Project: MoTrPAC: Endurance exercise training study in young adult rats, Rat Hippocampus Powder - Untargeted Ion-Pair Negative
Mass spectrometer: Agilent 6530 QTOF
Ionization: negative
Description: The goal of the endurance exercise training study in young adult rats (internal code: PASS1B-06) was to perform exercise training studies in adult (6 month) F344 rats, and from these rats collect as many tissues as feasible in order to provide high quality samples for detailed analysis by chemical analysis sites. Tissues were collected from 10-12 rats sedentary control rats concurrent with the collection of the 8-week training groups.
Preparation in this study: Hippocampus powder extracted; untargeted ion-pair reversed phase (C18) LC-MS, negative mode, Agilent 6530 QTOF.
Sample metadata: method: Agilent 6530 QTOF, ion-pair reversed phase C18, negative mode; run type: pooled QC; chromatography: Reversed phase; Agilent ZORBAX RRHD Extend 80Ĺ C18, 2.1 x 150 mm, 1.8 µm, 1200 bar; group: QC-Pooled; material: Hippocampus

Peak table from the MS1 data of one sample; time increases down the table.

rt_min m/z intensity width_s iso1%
2.27 540.104 1.2e3 13 -
2.27 141.017 9.6e2 5 -
2.27 236.004 9.4e2 11 -
2.29 541.129 1.4e3 16 -
2.29 152.031 1.4e3 17 -
2.29 212.091 1.3e3 23 -
2.29 611.175 1.2e3 11 -
2.30 424.137 3.2e3 7 -
2.30 433.166 1.5e3 6 -
2.30 218.111 1.4e3 28 -
2.30 554.134 1.3e3 8 -
2.30 687.159 9.0e2 10 -
2.32 99.926 1.7e3 29 -
2.32 523.159 1.4e3 19 -
2.32 110.025 1.3e3 12 -
2.32 540.237 1.3e3 8 -
2.32 523.057 1.2e3 17 -
2.32 623.132 1.2e3 25 -
2.32 376.100 1.2e3 23 -
2.32 383.142 1.1e3 5 -
2.32 648.185 9.6e2 9 -
2.32 676.232 9.1e2 10 -
2.32 100.933 9.0e2 8 -
2.32 694.206 8.7e2 24 -
2.34 365.170 2.8e3 11 -
2.34 607.292 2.5e3 5 -
2.34 447.173 2.4e3 20 -
2.34 570.201 1.8e3 9 -
2.34 529.178 1.7e3 22 -
2.34 136.108 1.6e3 12 -
2.34 802.267 1.2e3 7 -
2.34 494.111 1.2e3 14 -
2.34 742.398 1.1e3 6 -
2.34 423.083 1.1e3 12 -
2.34 665.304 1.1e3 7 -
2.34 496.116 1.1e3 11 -
2.34 612.298 1.0e3 8 -
2.34 771.301 9.4e2 9 -
2.34 753.326 8.8e2 9 -
2.35 283.164 3.9e3 7 -
2.35 524.266 3.7e3 9 -
2.35 448.282 3.3e3 8 -
2.35 601.358 3.2e3 7 -
2.35 518.246 2.8e3 11 -
2.35 726.288 2.8e3 8 -
2.35 720.267 2.8e3 9 -
2.35 618.222 2.2e3 9 -
2.35 454.216 2.1e3 6 -
2.35 631.221 2.0e3 14 -
2.35 536.218 2.0e3 9 -
2.35 430.077 1.9e3 11 -
2.35 460.235 1.8e3 9 -
2.35 689.295 1.8e3 9 -
2.35 465.145 1.8e3 14 -
2.35 748.416 1.8e3 9 -
2.35 542.239 1.7e3 8 -
2.35 722.265 1.7e3 8 -
2.35 530.285 1.6e3 12 -
2.35 723.277 1.6e3 5 -
2.35 441.260 1.5e3 6 -
2.35 582.176 1.4e3 12 -
2.35 714.331 1.3e3 10 -
2.35 718.255 1.3e3 7 -
2.35 683.363 1.3e3 9 -
2.35 759.350 1.1e3 6 -
2.35 700.228 1.1e3 19 -
2.35 594.335 1.1e3 7 -
2.35 530.198 1.1e3 6 -
2.35 523.262 9.9e2 6 -
2.35 538.217 9.9e2 7 -
2.35 432.073 9.5e2 7 -
2.35 640.161 9.5e2 5 -
2.35 200.058 8.9e2 7 -
2.35 599.245 8.9e2 5 -
2.37 567.190 3.9e3 10 33
2.37 295.204 3.6e3 10 -
2.37 589.319 3.3e3 7 -
2.37 708.314 3.1e3 8 -
2.37 561.171 2.9e3 10 35
2.37 558.163 2.9e3 8 35
2.37 702.295 2.9e3 9 -
2.37 613.311 2.6e3 8 -
2.37 379.174 2.4e3 8 -
2.37 493.110 2.2e3 10 -
2.37 371.188 2.1e3 12 -
2.37 677.343 2.1e3 11 -
2.37 111.020 2.1e3 8 -
2.37 130.088 1.9e3 17 -
2.37 714.246 1.9e3 9 -
2.37 671.323 1.9e3 9 -
2.37 561.255 1.8e3 9 -
2.37 695.317 1.7e3 7 -
2.37 447.279 1.6e3 4 -
2.37 754.436 1.5e3 6 -
2.37 873.346 1.5e3 7 -
2.37 563.177 1.5e3 5 -
2.37 571.199 1.4e3 7 -
2.37 607.378 1.4e3 5 -
2.37 600.357 1.3e3 4 -
2.37 637.239 1.3e3 13 -
2.37 453.195 1.3e3 21 -
2.37 612.203 1.2e3 18 -
2.37 547.149 1.2e3 20 -
2.37 760.369 1.2e3 5 -
2.37 583.298 1.2e3 7 -
2.37 611.305 1.2e3 7 -
2.37 833.236 1.1e3 7 -
2.37 619.332 1.1e3 5 -
2.37 605.275 9.7e2 5 -
2.37 711.146 9.7e2 10 -
2.37 1032.440 9.7e2 5 -
2.37 609.289 9.5e2 4 -
2.37 594.132 8.8e2 10 -
2.39 567.193 3.7e3 7 35
2.39 549.216 3.4e3 9 34
2.39 555.236 3.4e3 10 29
2.39 573.211 2.3e3 8 -
2.39 430.223 2.2e3 10 -
2.39 600.250 2.0e3 14 -
2.39 649.194 2.0e3 11 -
2.39 359.150 1.6e3 10 -
2.39 766.390 1.5e3 6 -
2.39 728.284 1.4e3 7 -
2.39 879.361 1.4e3 4 -
2.39 534.221 1.4e3 6 -
2.39 512.225 1.3e3 10 -
2.39 855.370 1.3e3 5 -
2.39 689.138 1.2e3 12 -
2.39 600.153 1.2e3 16 -
2.39 842.369 1.1e3 5 -
2.39 777.316 1.1e3 10 -
2.39 651.187 1.1e3 9 -
2.39 884.272 9.6e2 10 -
2.39 815.265 9.5e2 9 -
2.39 459.126 9.2e2 17 -
2.39 821.284 9.1e2 6 -
2.39 784.302 8.7e2 9 -
2.39 830.421 8.6e2 6 -
2.39 620.220 8.6e2 8 -
2.40 564.183 3.7e3 9 48
2.40 540.044 2.3e3 10 36
2.40 436.098 1.7e3 11 -
2.40 512.081 1.7e3 15 -
2.40 624.242 1.4e3 15 -
2.40 576.159 1.4e3 8 -
2.40 662.189 1.2e3 9 -
2.40 438.091 1.2e3 9 -
2.40 632.222 1.1e3 6 -
2.40 605.161 1.1e3 17 -
2.40 401.155 8.9e2 10 -
2.42 132.924 2.0e3 14 -
2.42 360.999 1.7e3 12 -
2.42 696.273 1.5e3 9 -
2.42 342.989 1.5e3 11 -
2.42 606.271 1.5e3 12 -
2.42 643.176 1.4e3 8 -
2.42 646.184 1.3e3 10 -
2.42 647.185 1.3e3 13 -
2.42 594.230 1.2e3 15 -
2.42 629.148 1.1e3 7 -
2.42 653.198 1.1e3 7 -
2.42 500.129 1.0e3 11 -
2.42 668.206 9.7e2 12 -
2.42 790.312 9.4e2 10 -
2.42 682.260 9.3e2 8 -
2.44 478.143 3.0e3 13 -
2.44 484.162 1.6e3 13 -
2.44 543.052 1.5e3 12 -
2.44 472.126 1.5e3 15 -
2.44 576.111 1.4e3 9 -
2.44 625.201 1.4e3 14 -
2.44 518.099 1.4e3 13 -
2.44 707.116 1.2e3 11 -
2.44 114.934 1.2e3 9 -
2.44 536.057 1.1e3 11 -
2.44 441.153 1.1e3 21 -
2.44 490.098 1.1e3 9 -
2.44 542.073 1.0e3 8 -
2.44 470.056 1.0e3 23 -
2.44 594.083 9.9e2 6 -
2.45 509.114 2.0e3 13 -
2.45 560.148 1.8e3 6 -
2.45 578.114 1.0e3 5 -
2.45 618.061 9.1e2 6 -
2.45 575.109 9.1e2 10 -
2.47 359.003 2.2e3 15 -
2.47 325.065 1.4e3 13 -
2.47 401.051 1.3e3 13 -
2.47 545.045 1.2e3 8 -
2.47 634.058 1.0e3 8 -
2.47 582.128 9.3e2 7 -
2.47 124.008 8.7e2 11 -
2.49 130.945 3.5e3 20 -
2.49 134.048 1.8e3 10 -
2.49 441.006 1.5e3 10 -
2.49 423.033 1.1e3 10 -
2.50 452.083 1.9e3 13 -
2.50 534.080 1.5e3 13 -
2.50 483.054 1.1e3 6 -
2.50 546.040 1.0e3 9 -
2.50 1041.044 9.7e2 31 -
2.52 141.016 1.2e3 10 -
2.57 556.969 1.4e3 7 -
2.57 538.996 1.0e3 12 -
2.60 374.993 1.4e3 6 -
2.64 216.854 2.2e3 22 -
2.80 482.982 1.0e3 6 -
2.80 638.967 9.9e2 21 -
2.84 598.957 1.0e3 13 -
2.92 422.997 8.9e2 15 -
2.94 504.999 1.1e3 24 -
2.94 502.967 9.0e2 7 -
2.95 129.061 1.2e3 10 -
2.97 966.000 9.8e2 55 -
3.04 498.983 1.2e3 27 -
3.05 580.986 1.0e3 40 -
3.07 957.970 1.0e3 100 -
3.09 480.985 1.2e3 32 -
3.10 158.940 3.9e3 31 -
3.10 141.018 1.0e3 6 -
3.10 456.995 9.3e2 27 -
3.12 576.939 9.6e2 19 -
3.12 598.957 9.1e2 23 -
3.17 474.969 1.1e3 24 -
3.17 374.992 9.6e2 26 -
3.22 574.944 1.1e3 10 -
3.22 1080.945 9.9e2 13 -
3.24 511.952 1.1e3 19 -
3.24 381.009 8.9e2 21 -
3.25 217.004 1.6e3 26 -
3.27 516.956 1.2e3 16 -
3.27 159.940 8.6e2 27 -
3.29 422.997 9.3e2 19 -
3.35 638.970 9.9e2 11 -
3.37 234.976 8.6e2 45 -
3.40 574.950 1.0e3 8 -
3.42 134.895 1.7e3 14 -
3.42 529.923 9.3e2 12 -
3.49 102.976 1.0e3 34 -
3.52 440.028 2.4e3 7 27
3.52 715.124 1.7e3 6 -
3.52 465.017 1.5e3 5 -
3.52 1079.941 1.4e3 18 -
3.52 445.031 1.3e3 7 -
3.52 475.993 1.1e3 7 -
3.52 525.037 8.9e2 7 -
3.52 383.015 8.8e2 5 -
3.54 588.067 3.2e3 6 -
3.54 633.123 3.0e3 6 24
3.54 847.199 2.7e3 5 44
3.54 507.066 2.3e3 5 -
3.54 591.074 2.2e3 6 -
3.54 589.070 2.1e3 8 -
3.54 841.183 1.9e3 5 -
3.54 349.076 1.7e3 5 -
3.54 639.138 1.6e3 5 -
3.54 651.093 1.5e3 4 -
3.54 547.019 1.3e3 5 -
3.55 825.216 4.0e3 6 37
3.55 443.036 2.8e3 6 -
3.55 425.063 2.8e3 5 -
3.55 803.234 2.6e3 6 43
3.55 406.992 9.5e2 6 -
3.55 653.089 9.3e2 4 -
3.55 657.060 9.3e2 7 -
3.57 635.077 1.5e3 4 -
3.57 385.009 1.3e3 7 -
3.57 738.125 8.7e2 3 -
3.59 467.037 2.1e3 4 39
3.59 720.154 1.6e3 9 -
3.59 726.170 1.3e3 12 39
3.59 911.168 1.2e3 5 -
3.59 636.078 1.2e3 16 66
3.60 639.081 1.6e3 10 -
3.60 889.187 1.2e3 7 -
3.62 522.064 1.1e3 6 -
3.62 347.017 9.4e2 11 -
3.64 353.028 1.7e3 31 -
3.64 617.100 1.6e3 14 46
3.65 636.072 1.0e3 16 -
3.67 181.976 2.2e3 14 -
3.69 349.019 1.7e3 18 34
3.69 213.966 1.1e3 16 -
3.70 100.934 3.9e3 18 -
3.70 148.051 1.4e3 13 -
3.70 228.960 1.1e3 16 -
3.72 165.960 1.3e3 16 -
3.74 315.081 2.8e3 23 -
3.74 243.977 1.6e3 14 -
3.74 346.011 1.3e3 23 -
3.74 247.973 1.1e3 21 -
3.75 415.130 2.4e3 17 -
3.75 678.064 1.3e3 30 -
3.75 1067.046 1.1e3 17 -
3.75 133.924 9.7e2 15 -
3.75 293.100 9.4e2 10 -
3.77 478.100 1.3e3 10 -
3.77 230.067 8.7e2 7 -
3.80 227.961 3.4e3 19 -
3.80 139.981 9.6e2 15 -
3.82 332.049 1.0e3 20 -
3.84 216.962 2.3e3 17 -
3.84 98.025 1.1e3 23 -
3.97 516.048 1.2e3 22 -
3.98 515.046 1.3e3 31 -
4.00 429.137 2.1e3 13 -
4.00 884.045 9.1e2 6 73
4.03 700.047 1.0e3 13 70
4.03 740.002 8.5e2 10 74
4.05 715.011 1.0e3 11 -
4.08 1079.941 1.4e3 16 50
4.08 966.001 1.1e3 11 -
4.08 1051.947 1.0e3 16 52
4.12 158.940 3.0e3 7 -
4.12 216.854 1.8e3 7 -
4.15 698.215 1.2e3 5 -
4.17 415.122 9.3e2 7 -
4.22 982.997 9.8e2 60 -
4.22 601.070 9.5e2 7 -
4.23 317.981 1.5e3 8 -
4.25 436.052 4.0e3 10 -
4.25 622.000 1.9e3 6 32
4.25 133.924 1.7e3 8 -
4.25 144.976 1.1e3 5 -
4.25 229.961 1.0e3 4 -
4.25 140.952 8.8e2 9 -
4.27 100.934 3.4e3 9 -
4.27 639.975 9.7e2 12 63
4.28 320.988 2.5e3 8 -
4.28 88.041 1.2e3 9 -
4.28 636.968 9.7e2 6 61
4.28 117.924 9.4e2 10 -
4.30 113.926 1.7e3 4 -
4.30 169.955 1.4e3 10 -
4.30 442.071 1.1e3 13 -
4.32 303.014 1.1e3 16 -
4.33 318.986 1.2e3 12 -
4.38 472.998 1.1e3 11 -
4.43 498.174 2.1e3 9 -
4.50 216.854 1.0e3 33 -
4.52 365.136 1.0e3 15 -
4.57 134.895 1.2e3 41 -
4.58 360.164 1.2e3 7 -
4.58 451.112 1.2e3 10 -
4.63 118.926 1.5e3 15 -
4.63 199.851 1.3e3 10 -
4.65 1038.933 9.6e2 32 -
4.67 164.072 8.6e2 7 -
4.70 159.940 1.1e3 13 -
4.72 982.995 1.2e3 68 -
4.75 1037.931 2.1e3 62 -
4.75 117.929 1.0e3 21 -
4.77 130.945 1.6e3 43 -
4.77 217.004 1.2e3 6 -
4.83 383.115 1.8e3 11 -
4.83 796.205 1.0e3 16 -
4.83 308.098 9.4e2 6 -
4.85 802.224 1.0e3 16 -
4.90 102.976 1.8e3 19 -
4.90 871.221 8.9e2 11 -
4.92 645.091 1.9e3 14 -
4.93 634.153 1.3e3 16 -
4.93 234.975 1.0e3 13 -
4.93 627.018 9.5e2 11 -
4.93 766.194 8.6e2 8 -
4.95 620.139 8.7e2 15 -
4.97 569.103 2.9e3 14 35
4.97 601.039 1.2e3 9 -
4.98 975.208 3.0e3 11 50
4.98 660.055 1.6e3 11 -
4.98 997.188 1.5e3 12 37
4.98 603.042 1.2e3 16 43
5.00 141.017 1.2e3 15 -
5.03 585.070 1.1e3 10 -
5.12 762.212 1.5e3 8 -
5.12 426.084 1.1e3 8 -
5.15 425.081 2.1e3 9 -
5.17 529.925 1.2e3 40 -
5.18 573.967 9.1e2 8 -
5.27 1079.941 1.5e3 72 -
5.28 891.113 2.9e3 8 33
5.28 467.035 1.4e3 7 -
5.28 543.021 1.0e3 11 -
5.28 801.101 9.1e2 7 -
5.28 557.986 8.6e2 13 -
5.28 432.986 8.6e2 5 -
5.30 333.059 2.5e3 7 -
5.30 779.118 2.3e3 6 27
5.30 544.979 2.2e3 7 -
5.30 913.093 9.5e2 6 -
5.33 634.001 1.5e3 7 38
5.33 704.097 1.2e3 5 -
5.33 234.955 1.0e3 6 -
5.33 619.039 9.2e2 7 -
5.35 687.072 2.9e3 4 19
5.35 603.072 1.8e3 9 -
5.37 1056.034 2.4e3 8 42
5.37 241.012 1.4e3 6 -
5.37 709.054 1.1e3 6 -
5.37 483.030 1.0e3 4 -
